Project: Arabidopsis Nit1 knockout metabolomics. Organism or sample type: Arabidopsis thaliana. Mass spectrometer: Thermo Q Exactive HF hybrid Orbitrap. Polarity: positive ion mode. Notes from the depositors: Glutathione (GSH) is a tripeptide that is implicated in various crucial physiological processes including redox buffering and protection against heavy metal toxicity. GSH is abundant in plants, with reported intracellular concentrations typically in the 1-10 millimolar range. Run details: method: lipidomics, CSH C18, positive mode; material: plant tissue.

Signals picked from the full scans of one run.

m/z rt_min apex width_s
143.8766 4.34 7.2e5 3
141.0005 4.35 3.7e6 11
416.3888 4.35 2.5e6 3
214.1003 4.35 1.1e6 6
857.5158 4.35 9.2e5 2
447.3476 4.35 9.1e5 4
569.4356 4.35 5.8e5 5
601.4259 4.36 5.1e5 3
587.4674 4.37 6.4e5 2
184.6288 4.37 3.8e6 2
597.4876 4.37 3.1e6 2
184.8743 4.37 2.6e6 2
184.8795 4.37 1.7e6 2
862.5725 4.37 9.1e5 3
245.6575 4.37 5.7e5 2
716.5685 4.38 2.6e6 3
760.4880 4.38 1.7e6 2
774.5648 4.38 1.4e6 2
232.1198 4.39 1.4e6 12
549.4881 4.39 1.2e6 3
341.3057 4.39 9.7e5 3
945.6350 4.39 5.2e5 3
160.0230 4.39 5.4e5 11
214.0742 4.39 5.4e5 10
411.7862 4.40 3.6e6 4
194.1542 4.40 1.9e6 16
702.5039 4.40 6.2e5 6
935.5715 4.41 2.3e6 3
930.6162 4.41 1.8e6 3
438.5037 4.41 1.4e6 3
949.5877 4.41 1.0e6 3
182.6315 4.41 6.5e5 3
907.6229 4.41 6.2e5 2
702.5518 4.41 6.0e5 2
182.6366 4.41 4.6e5 3
861.5498 4.41 7.0e5 4
601.5197 4.42 2.1e6 5
878.5765 4.42 1.9e6 4
785.5183 4.42 1.8e6 3
905.5800 4.42 1.7e6 3
